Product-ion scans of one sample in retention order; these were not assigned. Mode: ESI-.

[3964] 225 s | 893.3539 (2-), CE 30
strong (>30%): 269.045 431.098 1309.603 1310.607
medium (5-30%): 432.102 1267.582 1311.607
weak (<5%): 221.067 263.077 268.039 270.050 473.108 633.294 1105.542 1106.547 1249.582 1250.567 1268.601 1291.604

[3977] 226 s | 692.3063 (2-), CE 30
strong (>30%): 1293.609 1294.613
medium (5-30%): 544.269 625.296 625.795 957.505 1089.546 1233.588 1234.580 1295.615
weak (<5%): 143.739 143.851 544.769 616.288 958.508 1071.526 1090.537 1275.588 1309.600 1310.604

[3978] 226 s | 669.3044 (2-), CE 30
strong (>30%): 1293.609 1294.613
medium (5-30%): 363.180 544.269 625.295 957.504 1089.545 1233.588 1234.591 1295.611
weak (<5%): 143.739 143.851 205.071 544.771 625.796 958.507 967.489 1071.534 1090.547 1189.604 1251.600 1275.598

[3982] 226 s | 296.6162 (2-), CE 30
strong (>30%): 296.616
weak (<5%): 79.957 80.965 96.960 253.145 260.056 496.275 497.278

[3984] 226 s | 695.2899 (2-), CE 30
strong (>30%): 552.267 633.294 633.797 1105.548 1249.577 1309.605 1310.612
medium (5-30%): 145.516 161.046 179.056 263.077 551.304 552.768 624.294 633.414 634.303 973.505 974.503 1087.523 1106.532 1250.594 1297.624

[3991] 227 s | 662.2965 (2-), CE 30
strong (>30%): 1279.593 1280.596
medium (5-30%): 537.261 618.288 618.789 943.488 1075.528 1219.572 1220.574 1281.597
weak (<5%): 142.182 142.294 161.045 171.006 221.066 537.763 662.298 944.493 1057.526 1076.533 1261.575 1262.583

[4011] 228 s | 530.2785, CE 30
strong (>30%): 530.277
weak (<5%): 58.921

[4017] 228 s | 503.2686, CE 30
strong (>30%): 503.271
weak (<5%): 55.920 80.965 255.066 360.183

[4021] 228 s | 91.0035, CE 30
strong (>30%): 44.998

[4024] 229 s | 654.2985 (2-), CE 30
strong (>30%): 1263.599 1264.600
medium (5-30%): 552.270 610.292 927.496 973.501 1059.538 1105.539 1203.577 1204.576 1265.602
weak (<5%): 140.405 161.045 529.265 529.766 610.793 633.292 633.798 974.494 1060.536 1106.540 1249.591

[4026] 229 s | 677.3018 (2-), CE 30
strong (>30%): 552.267 552.767 633.293 633.795 973.499 1105.541 1106.543 1249.583 1263.600 1309.604 1310.605
medium (5-30%): 143.035 161.045 179.056 221.066 624.288 624.790 974.502 1087.528 1088.531 1250.584 1264.604

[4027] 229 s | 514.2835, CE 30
strong (>30%): 514.283
weak (<5%): 435.128

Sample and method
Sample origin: Mus musculus
Instrument: Thermo Orbitrap Exploris 120
Sample: extract: 80% methanol-water; time: 8 weeks; strain: C57BL/6J; treatment: sodium fluoride (gavage); material: ileal contents; dose: 24 mg/kg
Data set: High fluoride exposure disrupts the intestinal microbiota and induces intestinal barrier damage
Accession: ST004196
